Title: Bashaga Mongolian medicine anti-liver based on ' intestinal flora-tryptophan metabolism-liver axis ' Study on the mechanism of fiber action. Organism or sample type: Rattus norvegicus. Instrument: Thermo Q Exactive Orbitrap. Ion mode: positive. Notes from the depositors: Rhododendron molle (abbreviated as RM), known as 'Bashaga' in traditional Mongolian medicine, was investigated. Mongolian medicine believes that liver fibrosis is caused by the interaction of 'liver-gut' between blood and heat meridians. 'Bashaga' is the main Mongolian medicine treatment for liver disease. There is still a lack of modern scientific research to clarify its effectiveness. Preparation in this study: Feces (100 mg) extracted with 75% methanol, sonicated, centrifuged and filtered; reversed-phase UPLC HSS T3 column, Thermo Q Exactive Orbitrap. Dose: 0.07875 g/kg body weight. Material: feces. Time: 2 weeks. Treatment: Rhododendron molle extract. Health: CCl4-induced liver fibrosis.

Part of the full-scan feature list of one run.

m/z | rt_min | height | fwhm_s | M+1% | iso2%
396.347 | 11.66 | 1.9e6 | 15 | 25 | -
846.614 | 11.66 | 1.4e6 | 6 | - | -
165.091 | 11.66 | 1.3e6 | 11 | - | -
983.715 | 11.66 | 1.2e6 | 32 | 64 | 20
489.820 | 11.66 | 7.5e5 | 8 | - | -
430.332 | 11.66 | 6.8e5 | 13 | - | -
395.220 | 11.66 | 6.2e5 | 8 | - | -
556.530 | 11.66 | 5.5e5 | 13 | - | -
554.514 | 11.66 | 5.0e5 | 8 | - | -
560.521 | 11.66 | 4.1e5 | 34 | - | -
609.434 | 11.66 | 3.9e5 | 17 | - | -
214.253 | 11.66 | 2.9e5 | 17 | - | -
705.527 | 11.66 | 2.8e5 | 30 | - | -
333.279 | 11.66 | 2.8e5 | 8 | - | -
555.398 | 11.70 | 9.8e5 | 8 | - | -
978.760 | 11.70 | 6.5e5 | 21 | 75 | -
419.314 | 11.70 | 3.3e5 | 28 | - | -
758.561 | 11.73 | 1.7e6 | 6 | - | -
533.384 | 11.73 | 1.5e6 | 9 | - | -
354.337 | 11.73 | 1.4e6 | 9 | - | -
960.682 | 11.77 | 2.5e6 | 6 | 42 | -
736.520 | 11.77 | 2.3e6 | 6 | - | -
697.449 | 11.77 | 2.2e6 | 6 | 39 | -
714.536 | 11.77 | 1.9e6 | 6 | 49 | -
965.638 | 11.77 | 1.2e6 | 6 | - | -
384.347 | 11.77 | 1.0e6 | 17 | - | -
492.338 | 11.77 | 9.0e5 | 28 | - | -
662.468 | 11.77 | 6.5e5 | 11 | - | -
579.496 | 11.77 | 5.2e5 | 60 | - | -
924.269 | 11.77 | 4.7e5 | 32 | - | -
925.270 | 11.77 | 4.5e5 | 30 | - | -
277.216 | 11.77 | 4.4e5 | 43 | - | -
584.422 | 11.77 | 3.4e5 | 9 | - | -
175.016 | 11.77 | 3.4e5 | 9 | - | -
449.324 | 11.77 | 2.6e5 | 15 | - | -
491.372 | 11.77 | 2.6e5 | 19 | - | -
916.656 | 11.80 | 2.6e6 | 6 | 53 | -
921.611 | 11.80 | 1.2e6 | 9 | - | -
661.465 | 11.80 | 9.5e5 | 17 | - | -
737.444 | 11.80 | 5.3e5 | 17 | - | -
605.475 | 11.80 | 4.1e5 | 43 | - | -
575.355 | 11.80 | 3.9e5 | 13 | - | -
443.388 | 11.80 | 2.9e5 | 24 | - | -
483.382 | 11.84 | 1.8e6 | 9 | 40 | -
413.341 | 11.84 | 1.6e6 | 11 | - | -
877.585 | 11.84 | 1.6e6 | 9 | - | -
523.360 | 11.84 | 1.5e6 | 13 | 33 | -
419.352 | 11.84 | 9.8e5 | 9 | - | -
259.206 | 11.84 | 8.9e5 | 9 | - | -
626.483 | 11.84 | 8.4e5 | 9 | 45 | -
593.365 | 11.84 | 4.5e5 | 26 | - | -
623.521 | 11.84 | 4.1e5 | 38 | - | -
468.353 | 11.84 | 2.6e5 | 34 | - | -
521.382 | 11.84 | 2.5e5 | 17 | - | -
490.423 | 11.84 | 2.0e5 | 11 | - | -
245.190 | 11.88 | 2.6e6 | 9 | - | -
675.516 | 11.88 | 2.3e6 | 28 | 48 | -
833.558 | 11.88 | 2.3e6 | 6 | - | -
219.174 | 11.88 | 1.6e6 | 13 | - | -
313.252 | 11.88 | 1.3e6 | 9 | - | -
479.334 | 11.88 | 1.2e6 | 32 | 24 | -
479.350 | 11.88 | 9.5e5 | 13 | - | -
469.329 | 11.88 | 9.0e5 | 11 | - | -
589.314 | 11.88 | 7.8e5 | 6 | - | -
719.471 | 11.88 | 7.3e5 | 11 | - | -
495.329 | 11.88 | 7.1e5 | 28 | - | -
569.383 | 11.88 | 4.4e5 | 34 | - | -
689.496 | 11.88 | 4.3e5 | 28 | - | -
926.268 | 11.88 | 4.0e5 | 38 | - | -
659.485 | 11.88 | 4.0e5 | 32 | - | -
599.411 | 11.88 | 3.9e5 | 24 | - | -
648.489 | 11.88 | 3.7e5 | 21 | - | -
507.367 | 11.88 | 3.6e5 | 58 | - | -
427.303 | 11.88 | 3.6e5 | 38 | - | -
713.532 | 11.88 | 3.5e5 | 17 | - | -
535.398 | 11.88 | 3.4e5 | 15 | - | -
631.491 | 11.88 | 2.9e5 | 13 | - | -
427.246 | 11.88 | 2.7e5 | 34 | - | -
775.437 | 11.88 | 2.1e5 | 34 | - | -
473.308 | 11.88 | 2.0e5 | 26 | - | -
789.533 | 11.91 | 2.4e6 | 6 | - | -
453.334 | 11.91 | 1.8e6 | 15 | - | -
455.334 | 11.91 | 1.6e6 | 8 | - | -
696.576 | 11.91 | 4.8e5 | 73 | - | -
465.371 | 11.91 | 3.8e5 | 21 | - | -
439.357 | 11.91 | 3.4e5 | 13 | - | -
554.412 | 11.91 | 3.3e5 | 11 | - | -
573.450 | 11.91 | 2.9e5 | 30 | - | -
455.314 | 11.91 | 2.7e5 | 47 | - | -
121.040 | 11.91 | 2.6e5 | 36 | - | -
431.189 | 11.91 | 2.5e5 | 11 | - | -
445.330 | 11.91 | 2.2e5 | 26 | - | -
745.507 | 11.95 | 2.5e6 | 6 | 42 | -
443.352 | 11.95 | 1.7e6 | 11 | 32 | -
635.485 | 11.95 | 1.2e6 | 17 | 48 | -
130.154 | 11.95 | 9.1e5 | 55 | - | -
383.331 | 11.95 | 8.1e5 | 21 | - | -
670.561 | 11.95 | 7.4e5 | 38 | 63 | -
522.598 | 11.95 | 4.8e5 | 19 | - | -
633.506 | 11.95 | 4.5e5 | 17 | - | -
